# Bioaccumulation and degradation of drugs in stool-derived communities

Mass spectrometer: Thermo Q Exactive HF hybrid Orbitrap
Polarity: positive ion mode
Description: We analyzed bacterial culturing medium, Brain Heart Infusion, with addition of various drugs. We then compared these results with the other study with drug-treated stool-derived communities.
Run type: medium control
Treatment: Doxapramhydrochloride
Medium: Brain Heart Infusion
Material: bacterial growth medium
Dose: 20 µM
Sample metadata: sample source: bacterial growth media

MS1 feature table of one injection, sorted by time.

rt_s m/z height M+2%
157 122.0814 3.8e5 -
158 856.4415 4.4e6 13
158 217.0820 4.2e6 -
158 247.1404 2.4e6 -
158 763.9136 1.6e6 -
158 118.0653 1.6e6 -
158 878.4226 9.7e5 -
158 513.3034 6.3e5 -
158 256.1292 5.7e5 -
158 376.1538 5.7e5 -
158 148.0605 5.0e5 -
158 388.2191 4.0e5 -
158 550.3081 3.7e5 -
158 149.0234 3.6e5 -
158 499.2887 3.4e5 -
158 303.1453 4.4e6 -
158 277.0854 3.8e6 -
158 578.2853 3.3e6 -
158 280.0907 1.3e6 -
158 518.2460 1.2e6 -
158 761.4361 1.1e6 -
158 393.2496 9.8e5 -
158 476.2354 8.6e5 -
158 408.1982 7.8e5 -
158 484.3247 6.6e5 -
158 329.1456 6.3e5 -
158 534.2586 5.1e5 -
158 556.3094 5.1e5 -
158 173.1286 5.0e5 -
158 444.2094 5.0e5 -
158 74.9282 4.9e5 -
158 342.1560 4.8e5 -
158 228.0980 4.8e5 -
158 848.9289 4.4e5 -
158 626.8690 4.3e5 -
158 289.1872 4.3e5 -
158 281.1337 4.3e5 -
158 352.1515 3.7e5 -
158 171.1129 3.6e5 -
158 356.1927 3.6e5 -
158 220.1312 3.5e5 -
158 351.1654 3.5e5 -
159 282.1425 1.8e6 -
159 504.2461 1.7e6 -
159 447.2276 1.1e6 -
159 239.1502 1.0e6 -
159 171.0765 8.3e5 -
159 341.1821 7.6e5 -
159 517.2622 6.9e5 -
159 265.1218 6.7e5 -
159 535.2511 5.8e5 -
159 280.1296 5.5e5 -
159 400.1982 5.1e5 -
159 465.2014 4.7e5 -
159 168.5850 3.8e5 -
159 239.1027 4.1e6 -
159 237.0904 3.7e6 -
159 347.1562 1.8e6 -
159 310.1674 1.1e6 -
159 194.1652 1.0e6 -
159 259.1289 9.7e5 -
159 198.0739 8.4e5 -
159 433.1930 8.2e5 -
159 104.5818 8.0e5 -
159 147.0765 7.3e5 -
159 340.1982 6.2e5 -
159 241.0819 6.2e5 -
159 114.1028 5.0e5 -
159 385.0736 4.8e5 -
159 507.2123 4.1e5 -
159 65.0405 4.1e5 -
159 355.1612 4.0e5 -
159 107.0610 3.8e5 -
159 276.1555 4.3e6 -
159 440.2505 4.2e6 -
159 112.0760 2.8e6 -
159 337.6792 1.8e6 -
159 158.0813 1.7e6 -
159 391.2302 1.7e6 -
159 436.2166 1.6e6 -
159 559.3202 1.6e6 -
159 528.2657 1.5e6 -
159 84.0812 1.5e6 -
159 216.0980 9.2e5 -
159 74.9268 8.1e5 -
159 805.4201 7.7e5 -
159 269.1244 5.6e5 -
159 300.1669 5.5e5 -
159 315.1553 5.5e5 -
159 65.0394 5.5e5 -
159 234.1450 4.9e5 -
159 272.1718 4.9e5 -
159 466.2070 4.3e5 -
159 442.1936 4.0e5 -
160 331.1977 4.2e6 -
160 343.1978 2.2e6 -
160 133.0739 2.1e6 -
160 350.1382 1.1e6 -
160 852.4982 9.9e5 -
160 263.1463 9.8e5 -
160 201.1235 8.4e5 -
160 254.1863 7.6e5 -
160 227.1011 7.6e5 -
160 445.2295 7.2e5 -
160 812.4510 6.7e5 -
160 114.0664 6.6e5 -
160 318.1301 6.4e5 -
160 547.2512 6.0e5 -
160 458.3088 5.3e5 -
160 308.1606 5.1e5 -
160 110.0603 4.5e5 -
160 603.3361 4.3e5 -
160 177.0885 4.3e5 -
160 444.3183 4.3e5 -
160 252.1808 3.6e5 -
160 506.2812 3.6e5 -
160 359.2654 4.3e6 -
160 264.1014 2.4e6 -
160 619.3275 2.1e6 -
160 458.2611 1.7e6 -
160 374.1382 1.2e6 -
160 266.1864 1.2e6 -
160 131.0817 9.9e5 -
160 531.2778 8.4e5 -
160 164.0919 8.3e5 -
160 403.2188 7.9e5 -
160 590.3034 7.8e5 -
160 342.2139 7.7e5 -
160 215.1027 6.9e5 -
160 423.2348 5.9e5 -
160 773.4295 5.7e5 -
160 129.0548 5.7e5 -
160 255.1452 5.6e5 -
160 433.2294 5.4e5 -
160 254.1115 5.4e5 -
160 265.0587 5.2e5 -
160 500.2718 5.2e5 -
160 86.0459 4.0e5 -
160 69.8116 3.9e5 -
160 111.0443 3.7e5 -
160 157.0974 3.6e5 -
160 472.3247 3.6e5 -
160 61.7816 3.5e5 -
161 198.0874 4.6e6 -
161 373.2810 3.9e6 -
161 527.2466 3.2e6 -
161 279.1011 3.0e6 -
161 281.1133 3.0e6 -
161 562.2541 1.9e6 -
161 277.1396 1.7e6 -
161 465.2823 1.7e6 -
161 366.1638 1.7e6 -
161 401.2033 1.5e6 -
161 230.1138 1.5e6 -
161 262.1286 1.5e6 -
161 133.0609 1.1e6 -
161 488.2717 9.8e5 -
161 195.1129 9.1e5 -
161 340.1498 9.0e5 -
161 275.1240 6.9e5 -
161 464.2147 6.0e5 -
161 687.3568 5.8e5 -
161 767.3580 5.7e5 -
161 407.2655 5.7e5 -
161 474.2562 5.5e5 -
161 266.1599 5.5e5 -
161 86.0443 5.4e5 -
161 511.2876 5.1e5 -
161 341.1456 4.2e5 -
161 114.0552 3.6e5 -
161 591.3361 3.4e5 -
161 306.1660 4.1e6 -
161 157.0609 1.8e6 -
161 546.2769 1.8e6 -
161 527.2813 1.1e6 -
161 388.1353 1.1e6 -
161 325.1492 9.0e5 -
161 314.1711 7.5e5 -
161 589.3188 7.2e5 -
161 857.4249 5.7e5 -
161 242.1140 4.7e5 -
161 509.2442 4.4e5 -
161 691.3766 4.3e5 -
161 308.1273 3.9e5 -
161 498.3402 3.8e5 -
161 465.2186 3.4e5 -
161 423.1978 2.6e6 -
161 233.1498 1.8e6 -
161 268.1268 1.6e6 -
161 382.2450 1.1e6 -
161 472.2398 8.4e5 -
161 491.2833 8.0e5 -
161 310.6691 5.9e5 -
161 388.2077 5.2e5 -
161 540.3178 5.2e5 -
161 61.5356 4.9e5 -
161 61.5365 3.7e5 -
161 524.2467 3.6e5 -
162 290.1712 4.1e6 -
162 437.2032 4.0e6 -
162 497.2722 3.8e6 -
162 528.2305 2.8e6 -
162 374.2035 1.6e6 -
162 280.2021 1.5e6 -
162 118.0614 1.5e6 -
162 271.1290 1.5e6 -
162 276.1377 1.1e6 -
162 499.2875 7.1e5 -
162 459.2448 6.0e5 -
162 425.2511 5.7e5 -
162 337.1998 5.3e5 -
162 432.2457 5.2e5 -
162 563.3032 4.4e5 -
162 577.2889 4.0e5 -
162 83.0608 2.2e6 -
162 214.1186 2.0e6 -
162 363.1512 8.9e5 -
162 244.1656 8.3e5 -
162 418.2295 8.2e5 -
162 67.2895 8.2e5 -
162 530.2947 7.8e5 -
162 212.1031 7.4e5 -
162 492.2666 7.1e5 -
162 508.2400 7.0e5 -
162 199.1079 6.7e5 -
162 391.2190 6.4e5 -
162 460.2404 6.3e5 -
162 385.2082 6.1e5 -
162 462.2559 5.9e5 -
162 565.2616 5.9e5 -
162 360.1876 5.7e5 -
162 67.2906 5.5e5 -
162 210.0432 4.5e5 -
162 336.1586 4.3e5 -
162 369.1757 4.0e5 -
162 451.2668 3.7e5 -
162 393.1780 3.6e5 -
163 315.1663 3.6e6 -
163 248.1323 3.6e6 -
163 466.2275 3.4e6 -
163 755.3937 3.3e6 -
163 278.1167 1.8e6 -
163 84.0448 1.6e6 -
163 635.2838 9.7e5 -
163 328.1981 9.3e5 -
163 671.3512 8.7e5 -
163 646.3410 8.4e5 -
163 506.2338 7.0e5 -
163 206.1024 6.1e5 -
163 384.1765 5.0e5 -
163 485.2719 4.9e5 -
163 504.2665 4.7e5 -
163 448.2406 4.6e5 -
163 276.1462 4.2e5 -
163 251.1140 4.1e5 -
163 98.0604 3.7e5 -
163 399.2237 3.3e5 -
163 184.0718 2.7e6 -
163 311.1238 1.4e6 -
163 288.1556 1.0e6 -
163 373.2561 9.7e5 -
163 879.4567 8.3e5 -
163 513.3398 7.7e5 -
163 419.2139 7.6e5 -
163 377.2035 7.3e5 -
163 665.3138 7.0e5 -
163 419.2432 6.8e5 -
163 892.4465 6.5e5 -
163 425.1072 6.4e5 -
163 296.1243 6.4e5 -
163 260.1242 5.9e5 -
163 529.2980 5.2e5 -
163 259.1407 3.6e5 -
163 244.0943 4.7e6 -
163 304.1504 4.2e6 -
163 348.1768 3.6e6 -
163 456.3182 2.0e6 -
163 359.1926 1.4e6 -
163 381.1872 1.3e6 -
163 337.1606 1.2e6 -
163 361.2084 1.1e6 -
163 545.2362 9.4e5 -
163 421.2558 8.1e5 -
163 272.1243 6.5e5 -
163 274.1510 6.4e5 -
163 227.1391 5.7e5 -
163 297.1082 5.3e5 -
163 606.2978 4.9e5 -
163 608.2976 3.8e5 -
163 382.1608 3.6e5 -
163 143.0816 3.4e5 -
164 390.1871 4.0e6 -
164 244.6471 2.5e6 -
164 528.2663 2.4e6 -
164 571.3085 2.2e6 -
164 488.2881 1.9e6 -
164 301.1506 1.8e6 -
164 95.0607 1.6e6 -
164 662.3257 1.6e6 -
164 134.0813 1.5e6 -
164 422.2136 1.5e6 -
164 458.2245 1.2e6 -
164 282.1814 9.6e5 -
164 284.1968 9.3e5 -
164 327.1663 8.1e5 -
164 409.2197 7.4e5 -
164 515.2831 7.4e5 -
164 413.2031 6.3e5 -
164 609.2283 6.0e5 -
164 152.0568 5.8e5 -
164 89.0601 5.5e5 -
164 835.4180 5.2e5 -
164 472.2043 4.4e5 -
164 278.1239 3.6e5 -
164 450.2560 1.6e6 -
164 416.2868 1.2e6 -
164 559.3273 1.2e6 -
164 868.4048 9.2e5 -
164 471.2567 6.6e5 -
164 387.1511 5.4e5 -
164 239.1140 4.5e5 -
164 438.2353 4.4e5 -
164 204.0979 4.0e5 -
164 461.2244 3.4e5 -
165 357.1770 3.1e6 -
165 91.5521 2.5e6 -
165 110.0715 2.2e6 -
165 91.5540 1.8e6 -
165 212.1758 1.8e6 -
165 118.0653 1.7e6 -
165 362.1923 1.6e6 -
165 333.1768 1.5e6 -
165 129.1024 1.5e6 -
165 251.1504 1.4e6 -
165 478.2303 1.4e6 -
165 393.2499 1.0e6 -
165 516.2666 9.8e5 -
165 386.2033 7.7e5 -
165 284.1220 7.5e5 -
165 484.2661 6.8e5 -
165 338.1350 6.8e5 -
165 354.0790 6.3e5 -
165 424.1928 5.6e5 -
165 235.1190 5.4e5 -
165 224.1129 5.2e5 -
165 223.1554 5.2e5 -
165 291.6659 5.0e5 -
165 91.8030 4.3e5 -
165 567.2748 4.0e5 -
165 310.1399 2.7e6 -
165 157.0972 1.8e6 -
165 595.3201 1.8e6 -
165 316.1506 1.2e6 -
165 375.2391 1.0e6 -
165 275.1351 1.0e6 -
165 218.1138 8.9e5 -
165 64.7019 7.8e5 -
165 158.1177 7.6e5 -
165 430.3026 7.0e5 -
165 496.7617 6.7e5 -
165 360.2686 6.3e5 -
165 288.1666 6.2e5 -
165 322.1433 5.9e5 -
165 474.3289 5.7e5 -
165 295.2492 5.7e5 -
165 638.4235 5.2e5 -
165 475.2523 5.2e5 -
165 661.2863 5.0e5 -
165 234.1239 4.0e5 -
165 242.1250 4.0e5 -
165 393.2248 4.0e5 -
165 231.1108 2.0e6 -
165 543.2773 1.3e6 -
165 263.1141 1.2e6 -
165 179.1285 1.2e6 -
165 659.3359 1.1e6 -
165 328.1979 8.3e5 -
165 562.2730 8.1e5 -
165 279.1451 7.6e5 -
165 265.1298 6.4e5 -
165 326.1349 5.8e5 -
165 654.8621 4.9e5 -
165 476.2620 4.4e5 -
165 674.2992 4.4e5 -
165 451.2649 3.4e5 -
166 334.1609 4.5e6 -
166 142.0976 3.6e6 -
166 336.2283 3.4e6 -
166 437.2509 3.1e6 -
166 360.1502 3.0e6 -
166 345.2498 2.8e6 -
166 573.3145 2.1e6 -
166 687.3329 1.9e6 -
166 357.2498 1.8e6 -
166 422.2497 1.5e6 -
166 557.3661 1.4e6 -
166 385.2559 8.9e5 -
166 499.2594 8.1e5 -
166 254.6478 6.8e5 -
166 193.1316 6.5e5 -
